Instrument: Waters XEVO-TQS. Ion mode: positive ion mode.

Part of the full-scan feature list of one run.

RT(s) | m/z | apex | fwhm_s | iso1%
1117 | 363.643 | 4.2e6 | 76 | -
1117 | 407.553 | 4.1e6 | 63 | -
1117 | 363.579 | 4.0e6 | 79 | -
1117 | 318.901 | 3.7e6 | 51 | -
1117 | 125.980 | 3.4e6 | 28 | -
1117 | 361.211 | 3.1e6 | 28 | -
1117 | 319.029 | 3.0e6 | 44 | -
1117 | 167.138 | 3.0e6 | 19 | -
1120 | 408.065 | 5.5e6 | 114 | -
1120 | 130.013 | 4.5e6 | 35 | -
1120 | 178.979 | 4.0e6 | 85 | -
1120 | 304.948 | 4.0e6 | 108 | -
1120 | 171.106 | 3.9e6 | 82 | -
1120 | 138.654 | 3.7e6 | 32 | -
1120 | 275.696 | 3.4e6 | 32 | -
1120 | 153.056 | 3.3e6 | 54 | -
1120 | 347.129 | 3.0e6 | 28 | -
1120 | 346.809 | 2.8e6 | 13 | -
1123 | 139.486 | 5.5e6 | 174 | -
1123 | 154.080 | 4.3e6 | 101 | -
1123 | 363.707 | 4.2e6 | 155 | -
1123 | 144.415 | 4.2e6 | 76 | -
1123 | 170.914 | 3.4e6 | 35 | -
1127 | 153.952 | 4.8e6 | 101 | -
1127 | 364.219 | 4.1e6 | 85 | -
1127 | 190.757 | 3.4e6 | 60 | -
1127 | 224.105 | 3.3e6 | 13 | -
1127 | 242.923 | 3.0e6 | 51 | -
1130 | 337.976 | 6.1e6 | 95 | -
1130 | 337.912 | 5.8e6 | 142 | -
1130 | 166.818 | 4.8e6 | 89 | -
1130 | 359.163 | 4.4e6 | 73 | -
1130 | 190.821 | 4.3e6 | 259 | -
1130 | 224.041 | 3.5e6 | 41 | -
1130 | 242.795 | 3.5e6 | 47 | -
1130 | 180.579 | 3.4e6 | 47 | -
1130 | 192.997 | 3.0e6 | 32 | -
1130 | 170.786 | 2.9e6 | 28 | -
1133 | 158.176 | 5.9e6 | 165 | -
1133 | 337.720 | 5.8e6 | 66 | -
1133 | 337.784 | 5.6e6 | 117 | -
1133 | 360.891 | 5.2e6 | 142 | -
1133 | 138.718 | 4.2e6 | 117 | -
1133 | 243.051 | 4.0e6 | 35 | -
1133 | 338.424 | 3.9e6 | 35 | -
1133 | 223.849 | 3.9e6 | 25 | -
1133 | 198.566 | 3.8e6 | 54 | -
1133 | 152.992 | 3.4e6 | 73 | -
1133 | 353.914 | 3.0e6 | 35 | -
1133 | 125.788 | 2.6e6 | 28 | -
1136 | 337.848 | 6.4e6 | 120 | -
1136 | 336.440 | 4.4e6 | 82 | -
1136 | 295.026 | 4.4e6 | 32 | -
1136 | 276.144 | 3.3e6 | 25 | -
1136 | 131.549 | 2.9e6 | 25 | -
1139 | 338.104 | 5.6e6 | 123 | -
1139 | 338.168 | 5.5e6 | 120 | -
1139 | 337.656 | 4.6e6 | 92 | -
1139 | 182.308 | 3.2e6 | 57 | -
1139 | 147.935 | 2.7e6 | 28 | -
1142 | 363.771 | 5.4e6 | 345 | -
1142 | 191.013 | 5.2e6 | 193 | -
1142 | 145.247 | 5.1e6 | 266 | -
1142 | 185.060 | 4.2e6 | 60 | -
1142 | 136.094 | 4.0e6 | 57 | -
1142 | 262.958 | 3.9e6 | 35 | -
1142 | 183.972 | 3.1e6 | 57 | -
1142 | 182.692 | 2.7e6 | 22 | -
1145 | 338.232 | 7.1e6 | 108 | -
1145 | 198.630 | 4.5e6 | 158 | -
1145 | 165.153 | 3.1e6 | 22 | -
1145 | 137.886 | 3.0e6 | 13 | -
1145 | 162.721 | 2.9e6 | 28 | -
1149 | 146.719 | 6.7e6 | 275 | -
1149 | 119.900 | 4.1e6 | 35 | -
1149 | 331.575 | 3.7e6 | 35 | -
1149 | 171.042 | 3.5e6 | 38 | -
1149 | 185.124 | 3.4e6 | 47 | -
1149 | 295.154 | 3.3e6 | 57 | -
1149 | 119.772 | 2.9e6 | 28 | -
1149 | 137.950 | 2.6e6 | 28 | -
1152 | 146.655 | 6.0e6 | 259 | -
1152 | 199.270 | 4.0e6 | 54 | -
1152 | 120.028 | 3.7e6 | 25 | -
1152 | 243.179 | 3.6e6 | 25 | -
1152 | 118.235 | 3.5e6 | 57 | -
1152 | 125.916 | 3.4e6 | 32 | -
1152 | 228.138 | 2.9e6 | 38 | -
1152 | 167.778 | 2.9e6 | 38 | -
1152 | 209.063 | 2.6e6 | 16 | -
1155 | 359.034 | 4.0e6 | 19 | -
1155 | 184.932 | 3.8e6 | 63 | -
1155 | 152.864 | 2.9e6 | 22 | -
1158 | 346.361 | 4.0e6 | 28 | -
1158 | 354.106 | 3.5e6 | 44 | -
1158 | 210.151 | 3.5e6 | 51 | -
1158 | 119.836 | 3.1e6 | 22 | -
1158 | 305.332 | 3.1e6 | 22 | -
1158 | 126.172 | 2.7e6 | 28 | -
1161 | 210.087 | 3.3e6 | 54 | -
